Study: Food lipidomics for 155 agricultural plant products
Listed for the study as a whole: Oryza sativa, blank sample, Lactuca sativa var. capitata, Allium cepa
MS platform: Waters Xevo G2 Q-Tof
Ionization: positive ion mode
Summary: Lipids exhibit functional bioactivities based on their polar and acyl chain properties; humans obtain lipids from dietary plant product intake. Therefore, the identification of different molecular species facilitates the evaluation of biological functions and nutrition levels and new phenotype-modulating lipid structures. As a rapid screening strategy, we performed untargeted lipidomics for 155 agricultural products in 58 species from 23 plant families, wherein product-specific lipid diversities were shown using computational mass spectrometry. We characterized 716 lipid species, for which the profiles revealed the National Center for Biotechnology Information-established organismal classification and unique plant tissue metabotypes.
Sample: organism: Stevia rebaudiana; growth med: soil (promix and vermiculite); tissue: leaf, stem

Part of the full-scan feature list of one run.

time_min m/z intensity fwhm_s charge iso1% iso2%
4.16 1514.126 3.5e3 11 1 77 -
4.16 753.543 3.5e3 8 - - -
4.16 1520.150 2.7e3 11 - - -
4.16 728.522 2.7e3 8 - - -
4.20 758.565 1.5e6 8 1 45 12
4.20 716.519 3.2e5 13 1 44 12
4.20 796.589 1.8e5 6 1 50 15
4.20 960.659 9.1e4 6 1 52 18
4.20 1474.081 3.8e4 11 1 95 42
4.20 1432.037 2.7e4 8 - - -
4.20 1496.086 8.1e3 6 - - -
4.20 1495.045 3.5e3 15 - - -
4.20 1539.135 3.4e3 8 - - -
4.20 1498.085 2.5e3 11 - - -
4.20 779.561 2.5e3 9 - - -
4.23 617.511 2.3e4 6 1 45 28
4.23 1500.106 9.5e3 13 1 100 41
4.23 951.583 8.8e3 11 - - -
4.23 1495.083 5.4e3 15 - - -
4.26 784.581 5.2e5 11 1 49 14
4.26 742.535 5.5e4 9 1 46 -
4.26 746.565 1.5e4 11 1 41 19
4.26 1542.142 1.3e4 9 1 90 43
4.26 1568.160 6.9e3 13 1 110 -
4.26 706.535 4.6e3 15 - - -
4.26 842.633 2.8e3 10 - - -
4.31 936.660 3.3e4 7 - - -
4.31 579.534 1.0e4 7 - - -
4.31 768.568 7.0e3 15 - - -
4.31 751.544 5.0e3 13 - - -
4.31 1500.093 3.6e3 19 - - -
4.31 923.512 2.1e3 15 - - -
4.31 413.376 2.0e3 7 - - -
4.31 939.504 1.9e3 7 - - -
4.34 431.382 2.5e4 6 - - -
4.34 551.423 3.1e3 8 - - -
4.34 814.599 3.0e3 15 - - -
4.37 430.378 4.8e4 6 - - -
4.37 810.597 2.0e4 10 1 52 11
4.37 429.371 2.0e4 10 - - -
4.37 734.563 7.1e3 12 1 36 -
4.37 313.274 4.3e3 8 - - -
4.37 925.525 3.4e3 12 1 69 -
4.37 769.559 3.3e3 8 - - -
4.37 813.612 2.5e3 8 - - -
4.40 772.586 9.2e4 8 1 54 14
4.40 734.567 5.5e3 18 1 46 -
4.40 731.535 2.2e3 6 - - -
4.44 962.674 1.4e4 8 - - -
4.44 887.490 3.6e3 6 - - -
4.47 907.518 4.1e5 9 1 72 40
4.47 799.609 2.6e4 10 1 28 -
4.47 718.536 1.7e4 12 - - -
4.47 906.514 9.2e3 10 - - -
4.47 619.529 4.2e3 16 1 41 -
4.47 569.434 2.7e3 18 - - -
4.51 760.581 2.8e5 14 1 48 13
4.55 632.523 3.4e4 6 1 45 -
4.58 792.559 7.1e4 12 - - -
4.58 782.567 2.1e4 7 - - -
4.58 780.553 1.0e4 11 - - -
4.58 967.543 9.0e3 12 1 70 30
4.58 757.556 7.7e3 14 - - -
4.58 963.588 4.2e3 11 - - -
4.58 778.541 2.3e3 6 - - -
4.61 786.597 2.3e5 13 1 50 15
4.61 744.550 1.5e4 10 1 45 9
4.63 844.652 2.4e3 9 - - -
4.63 445.367 2.4e3 26 1 41 -
4.65 770.568 5.1e3 5 - - -
4.65 889.507 4.4e3 5 1 63 -
4.67 774.602 3.0e4 8 1 47 15
4.67 812.613 1.4e4 13 1 53 15
4.67 538.535 2.9e3 6 - - -
4.70 568.427 1.9e3 30 - - -
4.73 907.518 5.5e4 8 1 69 42
4.73 627.578 2.3e3 8 - - -
4.77 608.522 6.1e4 8 1 44 9
4.77 800.621 1.3e4 11 1 49 18
4.80 816.652 8.9e4 6 1 53 9
4.80 429.371 8.0e3 21 1 38 -
4.80 591.495 7.9e3 8 - - -
4.80 313.274 1.9e3 10 - - -
4.84 634.538 6.6e4 7 1 43 11
4.84 617.513 6.8e3 7 1 44 -
4.84 573.486 3.1e3 7 1 29 -
4.89 599.500 2.5e3 9 1 37 -
4.89 746.572 2.0e3 7 - - -
4.91 891.521 3.8e4 7 1 73 37
4.91 610.183 7.2e3 5 - - -
4.91 451.355 6.5e3 4 - - -
4.94 890.516 4.4e3 7 - - -
4.94 800.648 4.0e3 9 1 63 -
4.94 869.557 2.0e3 7 1 75 -
4.96 640.585 6.1e3 5 - - -
4.98 788.613 4.2e4 11 1 46 12
4.98 842.583 1.8e3 12 - - -
5.00 814.630 5.9e3 16 - - -
5.02 908.531 3.5e3 17 - - -
5.04 830.670 1.6e4 6 1 47 -
5.04 680.480 6.9e3 6 1 46 -
5.04 551.424 2.7e3 12 - - -
5.04 903.559 2.0e3 14 - - -
5.07 610.538 1.9e5 7 1 43 10
5.07 663.450 2.5e4 8 1 46 -
5.07 337.274 1.3e4 7 - - -
5.07 593.512 1.0e4 7 1 43 10
5.07 909.533 8.5e3 9 1 78 43
5.07 505.424 7.6e3 7 - - -
5.07 652.581 5.2e3 7 - - -
5.07 263.236 2.7e3 7 - - -
5.07 815.634 2.4e3 16 1 40 -
5.07 616.499 2.2e3 7 - - -
5.10 575.501 1.5e4 9 1 39 13
5.10 925.531 3.4e3 11 - - -
5.13 565.565 8.5e3 5 - - -
5.13 844.608 2.6e3 12 - - -
5.15 885.550 3.9e4 7 1 63 20
5.15 636.554 3.6e4 8 1 44 13
5.18 654.601 6.3e4 6 1 44 -
5.18 1547.134 2.7e4 5 1 114 -
5.18 1550.143 1.0e4 5 - - -
5.24 893.538 7.1e5 10 1 71 37
5.24 894.361 3.0e3 11 - - -
5.25 892.531 9.9e4 10 - - -
5.27 570.441 8.6e3 11 1 37 7
5.27 937.531 6.0e3 10 1 51 -
5.29 844.684 4.5e4 7 1 52 17
5.29 907.520 5.4e3 10 1 86 49
5.29 682.631 4.2e3 5 1 46 -
5.34 552.430 3.3e4 15 1 50 10
5.34 1550.154 3.8e3 6 - - -
5.34 786.596 3.1e3 29 - - -
5.34 759.567 2.2e3 26 - - -
5.34 814.628 2.1e3 18 1 47 -
5.34 624.558 2.0e3 7 - - -
5.37 656.617 3.5e4 8 1 47 -
5.37 953.559 1.4e4 6 1 74 42
5.37 685.201 9.0e3 8 - - -
5.37 429.372 5.7e3 12 - - -
5.37 760.581 3.5e3 38 1 46 -
5.37 661.571 3.0e3 7 - - -
5.37 952.582 2.5e3 24 - - -
5.41 612.553 3.5e4 9 - - -
5.41 828.688 4.0e3 9 1 52 -
5.41 577.516 3.6e3 9 - - -
5.45 668.616 3.5e4 9 1 43 -
5.45 535.427 2.6e4 11 1 45 6
5.45 749.620 1.6e4 9 1 51 13
5.45 766.644 1.9e3 11 - - -
5.48 953.571 3.2e3 8 - - -
5.52 858.699 1.2e4 6 - - -
5.52 639.575 7.2e3 10 - - -
5.52 841.669 5.8e3 8 - - -
5.52 903.553 1.8e3 11 1 32 -
5.55 893.539 1.3e5 8 1 73 41
5.55 852.666 3.1e4 8 1 56 -
5.55 800.612 1.2e4 8 1 58 23
5.55 892.530 1.1e4 9 - - -
5.55 551.422 2.9e3 15 - - -
5.58 533.455 1.7e4 7 - - -
5.61 670.632 1.2e4 7 1 42 -
5.61 640.624 6.1e3 7 - - -
5.61 1563.156 1.8e3 9 - - -
5.64 854.682 8.1e4 7 1 57 18
5.64 1575.169 4.1e3 6 - - -
5.64 844.601 2.7e3 25 - - -
5.64 707.651 2.0e3 4 - - -
5.64 870.621 1.9e3 23 - - -
5.67 652.622 7.3e3 5 - - -
5.67 828.667 3.7e3 7 - - -
5.67 1577.189 2.1e3 9 1 23 -
5.69 682.630 3.0e5 5 1 49 13
5.69 1364.259 1.2e4 5 1 89 42
5.69 740.685 4.0e3 8 1 73 53
5.73 758.565 4.2e3 47 1 42 -
5.75 872.714 7.1e4 7 1 58 19
5.75 710.661 7.2e3 6 1 44 -
5.77 826.627 5.6e3 7 1 44 -
5.77 887.561 4.7e3 8 1 60 -
5.77 1004.766 1.9e3 8 1 58 -
5.79 842.677 2.5e4 6 1 49 16
5.79 869.552 7.6e3 7 1 62 -
5.79 627.567 3.5e3 7 1 50 -
5.79 817.653 2.0e3 8 - - -
5.80 814.630 6.7e3 7 1 55 -
5.80 708.645 1.8e3 8 1 72 -
5.82 854.684 6.3e4 5 1 61 -
5.85 1052.775 5.4e3 7 1 70 26
5.87 684.647 9.2e4 8 1 48 12
5.87 830.684 2.4e4 7 1 58 14
5.87 758.219 1.4e4 6 1 77 65
5.87 640.583 2.1e3 7 - - -
5.94 696.648 4.8e4 7 1 45 11
5.94 667.641 1.6e4 7 1 25 -
5.94 798.638 8.6e3 9 1 54 17
5.94 397.382 4.6e3 7 - - -
5.94 1046.787 4.3e3 9 1 61 -
5.94 873.642 2.9e3 9 - - -
5.94 868.676 2.3e3 18 1 69 -
5.97 856.699 1.2e5 7 1 58 19
6.02 818.684 1.6e4 10 1 59 -
6.02 782.642 1.4e4 6 1 49 24
6.02 747.605 1.4e4 15 1 55 20
6.02 765.619 4.0e3 6 - - -
6.02 383.366 2.1e3 6 - - -
6.06 830.682 6.9e4 6 1 57 -
6.06 828.644 4.0e4 8 1 51 -
6.06 395.367 4.5e3 6 - - -
6.06 833.690 2.3e3 6 - - -
6.08 872.447 5.1e3 13 - - -
6.08 871.364 2.4e3 7 - - -
6.08 561.486 2.0e3 6 - - -
6.10 871.570 9.0e5 10 1 59 19
6.10 668.654 8.5e3 6 1 43 -
6.10 770.722 2.4e3 7 - - -
6.12 844.696 8.5e3 7 1 48 15
6.12 698.662 6.0e3 6 - - -
6.12 568.432 2.2e3 10 - - -
6.12 714.504 2.1e3 97 - - -
6.15 857.701 1.3e4 7 - - -
6.15 1022.780 6.9e3 10 1 68 -
6.15 568.424 2.8e3 14 - - -
6.18 710.661 1.4e5 7 1 52 13
6.18 832.697 8.8e4 7 1 55 16
6.18 397.381 1.0e4 9 1 34 -
6.18 569.432 6.5e3 15 1 39 -
6.18 401.289 4.1e3 15 - - -
6.21 1048.797 1.2e4 7 1 61 20
6.24 900.748 9.7e3 5 - - -
6.24 844.682 2.9e3 8 - - -
6.27 870.692 6.9e3 16 - - -
6.29 858.714 4.9e4 7 1 56 17
6.29 842.660 6.9e3 12 1 49 -
6.29 555.449 2.5e3 13 - - -
6.29 1074.814 2.0e3 5 - - -
6.33 830.659 3.8e3 10 1 51 -
6.35 712.677 3.1e4 6 1 40 9
6.35 744.588 2.2e3 6 1 58 -
6.41 1024.798 3.6e4 7 1 61 21
6.41 832.237 1.3e4 6 1 85 67
6.41 836.236 2.1e3 6 - - -
6.43 553.437 4.1e4 18 1 43 9
6.43 552.430 1.2e4 13 - - -
6.43 694.669 6.5e3 6 - - -
6.43 893.536 5.4e3 7 1 87 47
6.43 557.491 3.2e3 6 - - -
6.47 1050.815 1.2e4 5 - - -
6.47 1052.816 3.0e3 9 1 26 -
6.52 782.642 3.3e3 11 - - -
6.53 856.676 5.6e3 7 1 59 29
6.57 547.506 1.8e4 6 1 44 8
6.60 535.428 2.2e3 28 - - -
6.61 696.684 2.7e3 5 1 48 -
6.63 860.730 6.8e3 4 1 54 24
6.63 1462.974 2.2e3 14 - - -
6.64 690.505 2.2e3 66 - - -
6.67 738.694 1.2e4 4 1 57 -
6.67 872.706 2.6e3 12 - - -
6.69 1463.974 2.1e3 8 - - -
6.69 1026.812 8.4e3 5 1 67 -
6.70 861.741 2.0e3 2 1 17 -
6.76 792.557 5.1e3 2 - - -
6.76 894.539 2.7e3 1 1 40 33
6.76 758.566 2.0e3 8 1 55 -
6.79 1052.830 6.8e3 7 1 69 24
6.81 749.622 2.1e3 6 1 47 17
6.83 470.492 4.0e3 2 1 32 6
6.84 1464.973 2.6e3 4 - - -
6.86 906.256 1.2e4 6 1 85 92
6.88 557.528 5.1e3 5 1 22 -
6.88 1465.986 2.8e3 7 - - -
6.90 864.630 2.1e4 5 1 63 25
6.90 574.554 1.2e4 6 1 46 -
6.90 296.257 1.1e4 5 1 16 -
6.97 1464.990 3.1e3 21 - - -
6.99 1465.994 2.7e3 13 - - -
7.00 580.461 2.4e3 11 1 41 -
7.01 872.567 2.2e3 4 - - -
7.02 722.661 3.5e3 4 1 46 13
7.03 856.516 3.5e3 6 - - -
7.05 766.648 2.6e4 5 1 59 -
7.05 595.482 2.2e3 2 1 24 -
7.05 857.520 7.3e3 6 1 57 -
7.05 855.516 6.2e3 7 1 55 -
7.05 749.621 5.2e3 5 - - -
7.05 748.612 4.7e3 5 - - -
7.05 575.539 3.2e3 6 - - -
7.05 672.627 2.6e3 5 1 62 -
7.10 812.652 4.9e4 6 1 62 18
7.10 795.625 8.3e3 5 1 53 -
7.10 197.081 4.7e3 7 - - -
7.10 698.585 4.3e3 5 1 47 -
7.10 901.525 3.4e3 8 1 50 86
7.11 853.680 9.2e3 6 1 84 29
7.11 840.680 1.9e3 4 1 50 17
7.13 690.505 2.4e3 16 - - -
7.15 768.662 2.0e4 5 1 56 15
7.15 857.533 6.2e3 5 1 64 93
7.15 750.627 4.8e3 6 - - -
7.15 751.637 4.8e3 5 1 44 -
7.15 1467.002 3.1e3 10 - - -
7.16 890.719 3.4e4 5 1 40 17
7.16 891.721 2.2e4 7 1 25 -
7.16 931.745 3.2e3 6 - - -
7.20 902.033 2.0e3 6 1 36 -
7.21 298.273 2.4e3 4 - - -
7.22 576.565 2.3e3 4 1 37 -
7.22 298.276 2.1e3 3 - - -
7.24 535.427 1.2e4 7 - - -
7.24 594.477 5.4e3 8 - - -
7.24 872.576 2.5e3 4 - - -
7.29 982.275 1.2e4 4 1 51 34
7.30 980.276 1.2e4 5 - - -
7.30 981.276 1.2e4 5 - - -
7.33 872.572 2.7e3 3 - - -
7.33 465.503 2.6e3 6 - - -
7.34 872.582 2.1e3 6 - - -
7.40 914.785 2.3e3 7 1 45 -
7.43 892.734 9.1e4 6 1 67 23
7.43 933.762 8.8e3 6 1 82 -
7.45 690.504 2.1e3 22 - - -
7.50 854.716 1.8e3 6 1 79 17
7.52 704.627 2.7e3 5 - - -
7.52 534.419 2.5e3 8 - - -
7.52 872.577 1.9e3 31 - - -
7.54 916.792 3.1e3 6 1 71 23
7.54 782.638 1.9e3 4 1 64 -
7.57 1108.883 2.0e3 5 - - -
7.58 537.440 6.9e4 9 1 37 7
7.58 714.504 2.1e3 32 1 42 -
7.60 536.434 6.7e4 18 - - -
7.60 1181.784 2.2e3 7 - - -
7.61 535.427 1.6e4 8 - - -
7.61 581.432 1.5e4 8 1 48 -
7.61 553.437 7.7e3 6 1 45 8
7.61 177.164 2.1e3 8 - - -
7.61 444.372 1.8e3 17 - - -
7.64 654.616 2.4e3 5 1 33 -
7.66 868.732 4.2e4 6 1 64 19
7.66 1054.293 1.0e4 8 1 103 94
7.66 910.767 3.1e3 6 1 45 -
7.66 909.763 2.8e3 6 - - -
7.69 894.749 1.1e5 6 1 62 21
7.69 935.775 9.6e3 6 1 83 -
7.75 856.731 3.2e3 4 1 56 -
7.82 749.620 1.2e4 8 1 63 21
7.82 808.686 5.9e3 7 1 45 -
7.82 807.673 3.8e3 8 - - -
7.82 706.645 2.3e3 6 1 57 -
7.85 766.644 4.8e5 7 1 57 18
7.85 855.517 1.3e4 9 1 59 108
7.85 794.674 2.7e3 6 1 47 -
7.85 772.606 2.3e3 6 - - -
7.85 690.504 2.1e3 21 1 42 -
7.85 151.075 1.9e3 7 - - -
7.88 942.804 2.8e3 10 - - -
7.88 1036.857 1.8e3 6 - - -
7.92 911.772 6.5e3 6 - - -
7.95 870.749 8.1e4 7 1 60 20
7.95 912.784 6.7e3 6 1 44 -
7.95 911.780 6.4e3 8 - - -
7.96 944.821 3.6e3 5 - - -
7.96 945.809 1.9e3 8 - - -
7.98 896.765 7.3e4 6 1 61 21
7.98 937.793 5.6e3 5 - - -
7.99 938.803 6.1e3 6 1 47 -
7.99 901.725 2.0e3 6 - - -
8.03 858.746 2.0e3 4 1 53 -
8.06 1128.314 9.3e3 5 1 106 -
8.08 922.777 1.9e3 3 1 92 -
8.13 409.381 2.2e3 4 - - -
8.14 884.757 2.2e3 4 - - -
8.15 682.645 9.6e3 4 1 46 15
8.15 871.573 2.0e3 12 - - -
8.19 846.749 6.8e3 5 1 58 14
8.20 714.504 1.9e3 13 - - -
8.21 915.812 3.2e3 4 1 31 -
8.23 872.768 9.2e4 6 1 60 19
8.23 913.794 8.2e3 6 - - -
8.23 877.726 2.8e3 5 1 48 17
8.23 988.858 2.3e3 6 - - -
8.25 704.633 4.3e3 7 1 38 -
8.27 409.381 4.4e3 6 1 22 -
8.28 898.786 2.9e4 7 1 64 25
8.29 939.815 3.3e3 8 - - -
8.29 940.833 3.0e3 9 1 59 31
8.40 924.801 2.8e3 5 1 63 30
8.40 822.757 1.9e3 6 1 48 -
8.41 994.862 4.0e3 5 1 69 -
8.41 1203.341 8.8e3 5 1 107 -
8.41 1206.342 3.8e3 5 - - -
8.41 1245.360 1.9e3 5 1 45 51
8.42 1202.339 7.1e3 5 - - -
8.44 1207.342 2.1e3 3 - - -
8.44 1205.342 6.3e3 6 - - -
8.48 890.812 2.0e3 5 1 58 20
8.49 848.771 1.4e4 5 1 58 -
8.53 915.817 2.6e3 8 - - -
8.54 874.788 2.9e4 6 1 65 20
